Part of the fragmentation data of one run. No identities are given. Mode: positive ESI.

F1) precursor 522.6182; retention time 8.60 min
Peak m/z	rel_int
127.078	46.4
129.069	46.4
161.092	44.4
169.086	45.5
191.123	45.5
204.178	45.5
249.102	50.5
253.098	44.4
264.126	100.0
265.144	88.9
266.140	54.5
283.142	46.4
289.209	54.5
320.201	48.5
394.129	50.5
463.326	46.4
519.348	68.7
520.445	49.5

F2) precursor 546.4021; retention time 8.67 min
Peak m/z	rel_int
107.086	42.8
111.039	40.2
117.058	49.6
167.047	46.2
177.086	65.0
207.014	39.3
235.130	71.0
256.260	62.4
257.264	44.5
321.270	41.9
345.199	39.3
397.233	40.2
427.274	39.3
435.258	44.5
438.226	56.4
485.367	41.0
490.303	45.3
543.366	100.0

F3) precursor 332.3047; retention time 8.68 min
Peak m/z	rel_int
129.069	81.1
133.095	84.9
136.112	77.4
159.112	66.1
160.083	71.7
166.122	77.4
185.104	75.5
193.107	68.0
203.108	100.0
234.169	66.1
241.075	71.7
243.184	62.3
251.166	73.6
253.076	58.5
276.125	62.3
276.201	73.6
297.197	58.5
303.288	100.0

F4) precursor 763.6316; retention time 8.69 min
Peak m/z	rel_int
124.948	61.8
179.064	60.3
204.129	75.0
255.271	100.0
288.955	70.6
316.231	63.2
327.165	80.9
419.175	60.3
426.966	60.3
469.308	61.8
475.351	79.4
495.819	69.1
505.371	61.8
522.595	61.8
548.344	72.1
729.503	75.0
760.586	94.2
761.541	77.9

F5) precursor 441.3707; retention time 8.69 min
Peak m/z	rel_int
111.079	100.0
123.082	98.0
136.071	94.0
137.079	90.0
151.150	94.0
180.107	80.0
212.042	100.0
245.187	84.0
247.095	88.0
251.167	96.0
282.693	94.0
289.151	94.0
332.301	80.0
355.263	94.0
397.304	82.0
406.393	84.0
418.283	84.0
429.186	86.0

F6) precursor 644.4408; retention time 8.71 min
Peak m/z	rel_int
101.058	25.9
263.142	23.9
307.096	32.0
319.166	27.4
332.289	100.0
333.173	24.9
333.288	49.8
335.178	36.0
335.226	43.2
336.017	26.4
383.334	23.4
416.243	24.9
532.285	32.5
543.374	24.9
584.386	27.9
587.463	23.9
618.415	23.9
641.470	32.0

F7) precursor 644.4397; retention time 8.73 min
Peak m/z	rel_int
226.955	87.2
231.058	70.0
293.132	62.8
321.152	70.0
321.232	90.0
332.292	100.0
388.299	84.3
398.245	68.6
404.346	64.3
424.252	75.7
433.328	64.3
436.287	82.9
484.776	64.3
537.442	62.8
584.385	84.3
585.393	78.6
642.372	70.0
642.416	85.7

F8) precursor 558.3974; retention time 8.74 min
Peak m/z	rel_int
108.083	48.4
121.062	51.6
149.131	94.6
158.962	47.3
177.077	52.7
183.076	48.4
195.059	53.8
209.125	55.9
284.181	59.1
334.122	49.4
354.195	57.0
359.187	48.4
428.246	68.8
428.844	51.6
446.250	100.0
497.368	49.4
502.503	48.4
556.259	51.6

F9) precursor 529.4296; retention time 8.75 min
Peak m/z	rel_int
93.931	39.9
123.119	30.8
168.073	31.5
173.053	30.8
185.079	100.0
211.060	35.0
256.255	41.3
277.135	51.1
334.915	36.4
347.180	31.5
420.267	32.2
443.369	35.0
451.136	33.6
472.132	35.0
473.942	32.2
495.301	31.5
527.334	31.5
527.398	58.7

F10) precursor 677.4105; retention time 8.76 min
Peak m/z	rel_int
60.987	70.0
116.049	77.1
134.846	100.0
135.082	74.3
226.948	74.3
277.215	77.1
285.228	70.0
317.201	80.0
362.363	68.6
405.226	67.1
434.185	68.6
443.349	80.0
444.028	70.0
446.876	74.3
477.171	74.3
674.647	82.9
675.410	80.0
675.490	67.1

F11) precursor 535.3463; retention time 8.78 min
Peak m/z	rel_int
130.159	56.4
166.056	52.1
177.130	50.0
195.062	72.3
211.057	100.0
265.151	58.5
267.123	53.2
288.919	53.2
307.152	51.1
363.179	98.9
393.225	51.1
419.233	83.0
421.260	76.6
423.196	64.9
475.318	60.7
477.313	53.2
495.265	77.6
533.330	79.8

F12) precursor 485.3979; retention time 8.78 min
Peak m/z	rel_int
102.063	53.8
123.115	49.5
149.093	46.3
194.087	50.5
203.055	49.5
217.154	45.2
221.146	45.2
245.113	47.3
277.130	53.8
321.278	49.5
353.294	57.0
390.345	49.5
399.327	48.4
417.267	51.6
420.735	49.5
458.351	51.6
482.527	100.0
483.532	72.1

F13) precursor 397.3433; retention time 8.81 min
Peak m/z	rel_int
97.063	44.0
107.088	46.2
111.056	100.0
111.082	48.4
119.081	50.6
121.101	49.5
123.118	62.7
125.058	44.0
163.006	42.9
191.080	47.3
192.187	49.5
193.199	57.2
199.153	62.7
263.078	51.7
263.162	46.2
299.047	47.3
318.242	63.8
377.198	51.7

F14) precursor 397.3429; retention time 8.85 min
Peak m/z	rel_int
105.069	69.8
109.099	67.9
123.114	77.4
133.097	77.4
151.140	84.9
195.025	66.1
223.207	62.3
231.145	67.9
252.196	67.9
252.227	100.0
261.140	64.2
286.309	67.9
294.236	77.4
311.031	83.0
324.141	83.0
345.313	75.5
349.167	66.1
377.197	75.5

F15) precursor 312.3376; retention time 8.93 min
Peak m/z	rel_int
90.975	65.5
102.930	91.4
107.086	75.8
109.065	68.9
109.096	87.9
110.973	87.9
114.100	74.1
117.038	86.2
128.108	82.7
139.077	100.0
141.091	96.6
173.096	74.1
174.098	74.1
177.004	70.7
199.134	70.7
219.087	91.4
280.083	67.2
310.308	87.9

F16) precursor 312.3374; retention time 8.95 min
Peak m/z	rel_int
95.083	75.0
99.046	85.7
109.098	62.5
116.060	78.6
123.113	62.5
133.064	75.0
135.087	98.2
137.096	78.6
149.022	76.8
165.019	80.4
187.144	94.7
199.125	60.8
209.117	100.0
228.076	69.6
240.270	92.9
251.161	62.5
271.280	64.3
310.310	83.9

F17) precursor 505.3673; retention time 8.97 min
Peak m/z	rel_int
107.088	39.5
137.135	41.9
184.060	39.5
261.153	45.0
281.095	52.7
318.184	36.4
318.209	33.3
335.195	36.4
367.183	36.4
371.198	34.9
372.934	38.0
393.223	78.3
415.392	51.9
416.391	51.2
449.295	34.1
486.407	47.3
503.337	100.0
503.401	45.0

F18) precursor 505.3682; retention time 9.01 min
Peak m/z	rel_int
131.087	34.9
141.062	25.3
192.060	28.0
205.077	24.2
235.090	32.2
256.255	24.7
280.072	25.8
284.296	25.3
373.301	29.6
391.207	42.5
393.219	53.2
415.389	43.5
465.122	26.4
485.391	58.1
492.554	28.0
502.407	35.5
503.334	54.9
503.400	100.0

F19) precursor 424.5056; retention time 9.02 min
Peak m/z	rel_int
107.083	64.4
109.106	49.4
111.113	83.9
121.106	66.7
124.115	51.7
127.104	50.6
135.116	100.0
136.123	51.7
163.146	81.6
187.148	57.5
192.016	50.6
217.204	55.2
219.170	49.4
248.239	49.4
257.142	50.6
258.231	48.3
350.996	58.6
367.171	54.0

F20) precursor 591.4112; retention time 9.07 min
Peak m/z	rel_int
133.084	41.0
142.936	41.0
179.179	43.6
195.106	45.3
269.178	39.3
279.088	56.4
316.848	39.3
344.848	45.3
347.240	41.0
365.210	39.3
401.194	40.2
461.257	41.9
478.264	47.8
479.256	100.0
480.265	45.3
480.274	63.2
530.442	47.8
575.305	41.9

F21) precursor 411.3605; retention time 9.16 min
Peak m/z	rel_int
109.106	100.0
131.003	59.7
135.121	72.2
137.060	65.3
142.078	66.6
165.088	62.5
173.135	75.0
175.112	56.9
181.072	59.7
189.013	62.5
212.037	63.9
221.193	63.9
231.215	59.7
295.156	62.5
312.009	59.7
323.239	70.8
335.178	62.5
371.145	58.3

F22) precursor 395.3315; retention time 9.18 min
Peak m/z	rel_int
97.100	32.1
123.113	24.9
125.059	100.0
126.064	30.9
135.045	40.3
142.123	22.7
149.019	24.9
153.053	47.5
162.140	27.1
163.109	24.3
170.123	32.1
171.069	47.5
212.141	22.1
226.979	23.2
236.159	28.7
268.049	24.3
341.121	23.8
351.339	23.2

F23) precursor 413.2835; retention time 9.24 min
Peak m/z	rel_int
114.125	4.9
117.074	6.5
139.072	5.4
141.039	5.0
143.083	5.0
159.151	5.1
161.135	5.3
171.005	24.3
172.005	9.4
181.121	6.5
181.866	5.0
189.015	100.0
190.016	11.0
245.965	6.4
301.139	91.0
302.144	36.5
357.222	4.9
411.345	6.5

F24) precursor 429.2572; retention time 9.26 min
Peak m/z	rel_int
109.100	100.0
109.143	16.2
121.118	14.2
137.137	15.6
148.122	17.2
244.064	16.6
273.118	14.2
279.151	19.2
293.245	15.2
300.815	20.9
312.984	15.6
317.032	14.2
318.128	16.6
326.314	15.2
328.139	14.6
331.229	15.9
336.119	14.6
391.283	67.5

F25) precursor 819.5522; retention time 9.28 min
Peak m/z	rel_int
221.116	5.4
226.949	9.6
362.928	6.3
387.174	5.3
389.217	4.8
391.278	24.1
392.287	5.5
413.269	7.2
428.803	4.7
429.239	100.0
430.243	30.0
430.907	6.5
431.245	15.0
432.244	6.8
438.512	8.1
451.373	26.3
453.389	5.1
817.541	6.2

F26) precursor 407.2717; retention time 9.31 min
Peak m/z	rel_int
109.100	87.2
123.042	100.0
124.120	43.1
151.107	40.4
179.064	49.5
242.214	46.8
270.175	47.7
271.151	42.2
284.268	40.4
296.121	50.4
297.222	52.3
319.187	41.3
345.207	89.9
347.253	45.9
349.200	40.4
351.183	41.3
351.216	43.1
387.256	52.3

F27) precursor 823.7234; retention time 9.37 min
Peak m/z	rel_int
191.150	1.4
226.953	1.6
360.321	4.0
361.335	1.6
363.234	1.3
433.243	2.1
447.411	1.6
482.527	28.6
483.531	21.3
484.533	4.8
485.531	2.3
486.354	100.0
486.429	2.9
487.357	35.7
488.360	8.1
489.314	3.3
489.433	1.7
490.314	3.8

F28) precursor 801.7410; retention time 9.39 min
Peak m/z	rel_int
176.106	4.8
194.117	12.7
205.105	4.5
212.127	4.9
222.111	100.0
223.114	13.9
226.949	4.7
240.123	18.8
241.126	6.5
334.236	6.1
335.214	4.9
338.340	6.5
339.344	4.3
352.249	6.0
360.323	4.6
379.320	4.4
799.516	8.5
799.559	4.4

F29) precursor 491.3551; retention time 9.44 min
Peak m/z	rel_int
95.089	26.9
111.113	28.7
139.149	26.3
162.132	26.3
275.119	26.9
275.241	25.7
277.159	29.2
322.131	26.3
361.232	33.9
377.197	35.1
379.206	100.0
380.210	28.1
417.284	32.8
424.413	30.4
488.363	30.4
488.409	37.4
489.319	31.0
489.438	36.8

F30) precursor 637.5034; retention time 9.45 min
Peak m/z	rel_int
109.108	40.4
205.130	44.1
223.145	44.8
226.954	68.4
227.958	41.2
301.144	50.7
335.196	60.3
353.209	82.4
363.268	63.2
381.280	47.8
423.285	54.4
424.281	47.1
465.332	100.0
477.392	41.2
525.360	39.0
577.461	86.0
578.455	53.7
635.418	51.5

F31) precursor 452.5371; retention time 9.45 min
Peak m/z	rel_int
95.081	67.2
110.106	62.7
111.042	68.6
125.096	68.6
150.071	62.7
164.154	82.1
169.099	56.7
173.132	68.6
177.783	61.2
178.987	56.7
184.131	65.6
193.124	65.6
223.128	61.2
228.264	100.0
279.114	73.1
289.149	55.2
315.185	56.7
450.373	82.1

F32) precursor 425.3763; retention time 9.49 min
Peak m/z	rel_int
109.991	65.6
122.095	71.9
123.117	76.6
130.077	62.5
137.104	100.0
137.132	65.6
165.088	70.3
169.099	68.7
175.110	90.6
219.134	73.4
257.125	73.4
275.164	70.3
277.042	89.1
361.284	78.1
369.276	75.0
381.041	70.3
393.355	67.2
394.306	70.3

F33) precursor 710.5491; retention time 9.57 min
Peak m/z	rel_int
117.089	56.3
149.144	56.3
158.957	45.6
168.799	45.6
217.086	46.6
225.074	45.6
226.953	62.2
278.181	46.6
291.251	57.3
293.180	49.5
297.212	49.5
549.340	64.1
630.392	58.3
671.397	46.6
680.520	54.4
707.171	65.0
707.458	51.5
708.459	100.0

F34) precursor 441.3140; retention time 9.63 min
Peak m/z	rel_int
121.103	9.1
157.101	8.9
163.148	8.7
167.148	10.6
203.102	8.9
205.081	7.6
214.259	10.0
279.155	9.8
311.142	8.9
315.159	10.8
316.144	8.3
360.268	9.5
371.159	9.1
382.291	8.0
394.449	7.8
437.353	9.1
438.505	100.0
439.507	76.4

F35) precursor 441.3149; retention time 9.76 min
Peak m/z	rel_int
119.086	20.2
132.986	16.8
137.049	16.4
155.077	19.5
163.079	15.3
171.111	15.6
181.121	17.9
203.985	14.9
214.257	19.5
333.250	18.7
371.158	21.0
379.836	15.3
385.345	19.8
401.323	16.4
438.245	15.3
438.502	100.0
439.204	19.8
439.504	43.9

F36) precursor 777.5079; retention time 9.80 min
Peak m/z	rel_int
216.926	17.3
226.949	30.6
251.126	18.8
277.104	23.6
295.116	37.3
296.126	27.0
334.171	22.1
346.166	20.0
351.173	23.9
364.172	18.8
378.190	16.7
466.532	64.6
467.536	28.5
774.513	100.0
774.876	21.8
775.092	17.0
775.516	65.8
775.588	17.0

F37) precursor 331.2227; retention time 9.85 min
Peak m/z	rel_int
107.082	100.0
107.965	76.9
122.026	32.7
123.035	71.1
136.120	76.9
156.133	61.6
203.118	61.6
215.981	59.6
240.269	51.9
241.034	78.8
263.131	65.4
270.737	46.2
312.278	63.4
329.168	75.0

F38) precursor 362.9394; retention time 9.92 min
Peak m/z	rel_int
106.899	29.9
135.113	24.3
138.027	26.6
142.047	25.4
158.962	100.0
179.072	40.7
202.983	24.9
207.136	26.6
225.122	26.0
249.103	24.3
250.112	26.0
252.124	24.3
271.142	28.8
275.155	31.1
306.208	26.6
343.188	50.8
361.224	72.9
361.269	96.6

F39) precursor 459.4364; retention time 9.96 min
Peak m/z	rel_int
184.890	39.3
201.110	36.6
203.102	36.6
229.065	42.0
234.078	34.8
307.103	35.7
317.181	40.2
322.202	37.5
355.223	39.3
363.182	36.6
375.318	37.5
389.225	34.8
415.344	35.7
418.256	40.2
425.254	40.2
445.347	41.1
457.326	78.6
457.399	100.0

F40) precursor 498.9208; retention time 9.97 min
Peak m/z	rel_int
137.100	29.8
149.017	18.8
158.961	100.0
161.070	27.3
161.975	20.4
181.046	21.6
226.948	88.2
270.188	20.4
283.320	18.8
317.117	20.0
345.215	30.2
383.849	21.2
461.409	19.6
462.281	25.3
495.563	22.0
496.329	36.3
496.566	30.6
496.825	46.1

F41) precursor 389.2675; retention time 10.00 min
Peak m/z	rel_int
107.091	68.3
149.030	68.3
153.085	77.8
177.088	68.3
222.145	61.9
255.161	61.9
268.187	100.0
275.165	61.9
291.156	81.0
316.193	73.0
321.168	77.8
331.175	60.3
331.226	69.9
333.286	68.3
347.271	66.7
348.050	63.5
372.221	79.4
387.188	71.5

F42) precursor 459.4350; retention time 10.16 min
Peak m/z	rel_int
187.956	56.4
197.108	52.6
207.108	82.0
209.079	69.3
245.182	66.7
277.103	57.7
277.172	100.0
321.146	65.4
389.321	59.0
399.311	60.3
399.371	57.7
405.865	53.9
417.345	56.4
418.309	56.4
431.677	53.9
457.299	80.8
457.323	88.5
457.401	73.1

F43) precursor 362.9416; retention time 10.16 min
Peak m/z	rel_int
158.961	64.4
161.133	22.4
167.143	21.0
190.008	21.0
192.143	21.0
193.077	22.8
226.952	65.8
229.040	22.4
252.991	21.5
296.002	21.9
303.209	23.7
305.167	21.5
347.155	23.3
360.267	22.4
360.721	27.9
361.187	34.3
361.225	72.6
361.270	100.0

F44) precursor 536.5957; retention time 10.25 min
Peak m/z	rel_int
147.062	31.1
149.042	58.3
187.099	29.4
221.080	47.8
223.061	32.0
254.282	50.5
281.052	91.2
282.045	34.2
282.310	31.1
283.051	30.7
299.057	100.0
300.061	28.5
341.014	42.6
415.036	40.4
492.544	46.5
493.553	28.1
503.105	31.6
534.565	38.6

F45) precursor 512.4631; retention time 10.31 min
Peak m/z	rel_int
158.962	4.2
254.283	5.1
255.280	8.3
260.160	4.4
275.059	4.3
282.315	9.0
286.308	7.4
415.212	4.0
439.169	4.3
453.417	6.1
492.468	6.7
492.547	8.6
492.586	5.3
493.555	4.5
509.553	7.0
510.256	4.1
510.481	5.0
510.558	100.0

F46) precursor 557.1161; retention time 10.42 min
Peak m/z	rel_int
158.961	56.5
162.135	38.9
216.921	87.8
218.920	59.6
236.123	41.2
283.095	40.5
303.118	36.7
320.343	36.7
396.420	43.5
465.406	38.2
468.279	37.4
471.424	83.3
473.397	36.7
513.426	37.4
554.368	100.0
555.373	70.2
555.407	49.6
555.470	80.2

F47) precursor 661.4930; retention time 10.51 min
Peak m/z	rel_int
218.918	40.3
226.950	70.5
291.210	36.5
308.157	34.6
334.232	41.5
350.263	36.5
401.323	43.4
477.321	45.9
491.311	40.3
547.414	37.1
550.347	44.0
551.339	35.9
657.628	39.6
658.504	33.4
658.543	100.0
659.421	60.4
659.457	35.9
659.529	61.7

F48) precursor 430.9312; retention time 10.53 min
Peak m/z	rel_int
158.963	100.0
159.963	14.5
173.022	18.6
179.067	15.6
226.946	28.1
264.170	15.2
271.174	14.1
285.976	15.6
321.206	16.7
331.183	22.4
335.214	16.7
345.285	15.6
371.291	16.0
374.158	17.1
413.264	16.0
428.225	36.9
429.275	28.9
429.304	32.3

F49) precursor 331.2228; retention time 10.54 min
Peak m/z	rel_int
109.062	57.1
150.848	81.0
186.116	73.8
191.074	78.6
198.084	71.4
233.108	95.2
246.286	100.0
263.115	81.0
274.106	69.0
275.164	47.6
289.050	59.5
301.168	76.2
329.197	97.6

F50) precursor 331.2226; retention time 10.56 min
Peak m/z	rel_int
107.092	53.9
125.965	48.1
148.017	92.3
148.071	67.3
149.136	69.3
161.127	75.0
173.132	51.9
201.963	40.4
214.250	80.8
221.119	65.4
238.032	61.5
273.137	69.3
275.167	76.9
277.102	55.8
279.167	86.5
301.160	100.0
329.159	50.0
329.206	67.3

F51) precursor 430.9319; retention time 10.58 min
Peak m/z	rel_int
139.038	15.1
158.961	100.0
165.046	14.8
184.884	23.6
185.060	16.6
213.156	17.2
226.953	20.8
237.160	18.7
273.150	16.9
291.110	15.1
306.202	15.1
329.126	15.1
333.164	14.8
363.169	16.2
429.222	24.3
429.252	18.7
429.291	16.2
429.330	23.2

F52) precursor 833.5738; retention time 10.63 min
Peak m/z	rel_int
218.125	12.7
258.827	12.5
287.162	12.7
295.118	25.4
296.126	12.2
337.203	13.2
346.163	64.7
362.922	16.6
364.175	45.8
365.180	20.4
430.910	48.7
476.299	15.6
494.563	100.0
495.568	46.8
536.317	27.6
829.585	24.5
830.579	43.4
831.583	26.9

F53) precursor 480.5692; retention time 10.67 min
Peak m/z	rel_int
124.937	50.0
147.114	55.4
167.179	47.8
185.112	47.8
200.160	50.0
228.277	47.8
242.283	100.0
254.282	81.5
256.265	65.2
285.105	50.0
291.230	53.2
295.154	50.0
337.189	48.9
407.194	54.3
414.325	59.8
431.350	53.2
464.511	92.3
478.279	81.5

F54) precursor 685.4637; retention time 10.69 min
Peak m/z	rel_int
226.949	45.3
239.100	39.9
325.077	39.9
336.932	33.8
345.284	40.5
374.769	34.4
391.288	38.5
447.381	44.6
555.467	35.1
575.552	37.8
639.991	39.2
682.432	34.4
682.518	39.2
682.608	39.2
683.431	45.3
683.542	100.0
683.620	57.4
683.948	34.4

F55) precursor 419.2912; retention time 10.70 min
Peak m/z	rel_int
137.058	56.6
141.057	68.4
187.072	53.9
250.076	53.9
251.130	65.8
279.156	55.2
279.183	57.9
316.156	57.9
319.161	61.8
324.198	56.6
345.251	56.6
346.054	55.2
346.272	100.0
398.781	59.2
401.305	55.2
417.211	94.7
417.291	65.8
417.367	92.1

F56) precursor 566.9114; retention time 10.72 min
Peak m/z	rel_int
90.974	8.6
131.005	7.3
158.963	22.8
163.073	5.6
226.817	6.0
226.949	100.0
227.954	6.1
254.291	5.4
256.258	5.7
282.316	7.3
301.137	5.4
425.930	5.9
503.351	6.1
506.311	6.0
563.374	9.9
564.368	6.0
565.359	8.8
565.405	6.0

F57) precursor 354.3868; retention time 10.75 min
Peak m/z	rel_int
95.046	66.7
125.111	92.2
138.134	74.6
150.083	92.2
173.058	80.4
185.115	88.3
195.106	80.4
225.147	100.0
238.099	72.6
238.249	94.1
240.130	78.4
241.050	94.1
242.040	90.2
255.096	66.7
287.117	100.0
290.188	70.6
336.358	76.5
352.201	70.6

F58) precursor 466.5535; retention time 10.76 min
Peak m/z	rel_int
116.059	50.0
137.092	51.1
139.073	51.1
179.143	61.7
179.209	52.1
193.078	79.8
217.081	53.2
242.279	64.9
245.080	53.2
254.733	58.5
258.281	58.5
351.154	58.5
400.956	53.2
402.232	60.6
405.211	83.0
450.460	70.2
463.292	100.0
464.302	74.5

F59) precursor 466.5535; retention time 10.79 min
Peak m/z	rel_int
64.973	31.4
111.079	29.5
113.129	34.6
116.054	28.9
138.056	28.9
142.124	41.0
146.100	30.8
207.138	28.9
237.104	28.2
242.280	59.0
249.088	28.9
263.176	30.8
377.225	30.1
402.197	29.5
429.328	28.9
463.367	40.4
463.987	42.3
464.301	100.0

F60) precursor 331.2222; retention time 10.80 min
Peak m/z	rel_int
91.052	62.6
108.087	50.6
119.080	41.0
137.094	38.6
144.857	36.2
145.092	50.6
161.926	7.2
165.054	65.1
171.128	16.9
193.082	100.0
201.159	50.6
219.101	43.4
222.131	37.4
233.112	38.6
240.194	54.2
258.217	42.2
274.137	41.0
329.185	38.6

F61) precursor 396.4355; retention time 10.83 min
Peak m/z	rel_int
98.097	4.8
112.105	4.4
123.115	7.8
123.887	4.5
134.096	5.0
137.104	7.3
152.143	4.8
154.159	7.1
158.145	5.5
167.109	4.7
172.167	100.0
173.170	13.5
200.202	4.8
201.213	4.3
235.123	4.6
258.224	4.4
259.130	5.4
379.314	4.7

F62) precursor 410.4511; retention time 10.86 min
Peak m/z	rel_int
109.097	9.9
136.081	12.0
140.141	9.7
153.060	10.8
155.098	11.1
156.132	9.0
158.032	12.6
158.152	100.0
159.158	11.5
186.183	11.3
207.083	9.7
214.195	10.6
251.088	9.0
259.153	9.3
391.242	9.3
398.027	9.3
408.229	10.6
408.443	19.0

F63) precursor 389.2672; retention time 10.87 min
Peak m/z	rel_int
104.134	59.2
194.126	52.7
194.911	55.3
217.094	75.0
221.078	56.6
249.105	50.0
253.142	51.3
263.116	51.3
264.163	57.9
278.180	69.8
319.197	60.5
331.182	56.6
331.253	100.0
333.176	51.3
333.281	59.2
370.271	52.7
387.237	98.7
387.286	52.7

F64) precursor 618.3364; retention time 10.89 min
Peak m/z	rel_int
223.089	7.8
226.946	6.0
275.204	5.8
315.055	19.7
316.065	9.2
317.052	8.4
333.065	38.0
335.069	17.0
521.224	100.0
522.227	48.5
523.223	56.6
524.221	18.2
577.287	9.6
580.290	5.8
615.509	7.0
615.548	6.0
616.508	8.4
616.544	9.0

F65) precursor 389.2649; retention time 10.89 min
Peak m/z	rel_int
121.096	37.4
123.045	40.4
179.104	44.4
194.115	41.4
195.117	38.4
203.107	100.0
235.976	43.5
247.167	45.5
251.123	37.4
278.167	51.5
291.142	58.6
296.334	61.6
299.191	44.4
319.147	41.4
327.155	40.4
359.237	43.5
387.190	46.5
387.239	78.8

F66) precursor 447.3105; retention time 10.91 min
Peak m/z	rel_int
163.068	29.9
177.101	36.6
178.988	43.3
188.980	48.8
193.087	32.3
215.148	29.9
221.142	32.9
223.106	35.4
237.107	30.5
237.148	32.9
275.126	36.0
275.154	34.8
318.212	30.5
329.126	32.3
445.219	39.6
445.262	68.3
445.317	64.0
445.357	100.0

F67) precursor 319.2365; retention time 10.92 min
Peak m/z	rel_int
95.088	60.9
109.024	51.6
125.053	48.4
131.082	46.9
184.884	57.8
207.094	62.5
248.125	71.9
261.146	100.0
263.086	59.4
263.118	45.3
265.127	53.1
265.169	46.9
317.164	70.3
317.194	64.1

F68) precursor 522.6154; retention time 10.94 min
Peak m/z	rel_int
121.098	12.2
122.035	12.5
183.097	13.2
193.082	10.8
238.114	12.0
251.118	16.6
254.137	12.5
256.268	13.4
268.287	12.2
270.320	14.8
284.288	17.8
291.233	10.8
317.197	15.7
419.306	13.2
519.310	23.1
520.325	28.6
520.353	15.7
520.575	100.0

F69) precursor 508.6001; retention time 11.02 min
Peak m/z	rel_int
242.277	43.2
251.133	26.8
254.284	100.0
256.266	42.6
258.277	29.0
265.174	27.3
284.294	49.7
286.320	33.3
382.237	27.3
390.334	26.2
438.223	27.3
447.379	27.9
456.025	29.5
493.550	38.8
505.340	57.9
506.334	80.9
506.566	53.0
506.613	30.0

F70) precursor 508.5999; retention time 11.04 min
Peak m/z	rel_int
219.926	26.7
254.282	69.8
257.270	42.6
283.323	27.2
284.285	29.7
286.309	46.0
300.301	26.7
347.226	28.2
371.169	26.2
373.166	37.6
464.514	29.2
490.555	29.2
492.544	55.9
505.310	64.8
505.336	47.0
505.513	32.2
506.331	100.0
506.568	56.9

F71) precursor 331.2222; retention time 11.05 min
Peak m/z	rel_int
95.046	83.6
120.989	92.7
131.083	61.8
135.115	61.8
137.021	50.9
137.091	60.0
191.063	65.5
207.101	78.2
207.135	78.2
227.097	80.0
247.130	74.6
252.763	50.9
255.155	54.5
256.128	76.3
271.148	56.4
274.145	74.6
275.138	80.0
329.189	100.0

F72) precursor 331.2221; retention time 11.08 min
Peak m/z	rel_int
119.081	100.0
125.024	41.3
129.987	35.9
163.110	34.8
177.080	35.9
184.112	46.7
230.109	46.7
233.066	39.1
242.162	44.6
298.246	44.6
322.779	34.8
329.164	39.1
329.208	38.0

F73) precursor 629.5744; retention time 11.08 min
Peak m/z	rel_int
94.074	33.7
111.120	34.4
117.096	30.6
216.955	32.5
226.948	82.5
235.179	31.9
257.114	30.0
277.110	30.0
344.373	30.0
349.269	38.1
357.904	38.1
393.408	32.5
474.447	58.1
494.564	33.7
611.534	51.2
627.388	48.1
627.472	30.0
627.547	100.0

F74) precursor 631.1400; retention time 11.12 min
Peak m/z	rel_int
158.966	32.6
165.092	13.1
226.952	100.0
289.255	17.2
359.217	12.4
362.935	15.9
497.376	12.7
499.469	12.2
531.473	12.7
540.468	12.9
569.580	11.8
613.548	15.5
628.522	14.0
628.604	14.8
629.356	15.2
629.391	20.2
629.511	41.8
629.554	75.3

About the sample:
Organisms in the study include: Acropora, Porites
MS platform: maXis
Method: maXis qTOF positive mode
Setting: Vostok island
Extract: 70% methanol
Transect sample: D
Material: coral or algae tissue disc
Dataset: Southern Line Islands Coral Interactions metabolome
Repository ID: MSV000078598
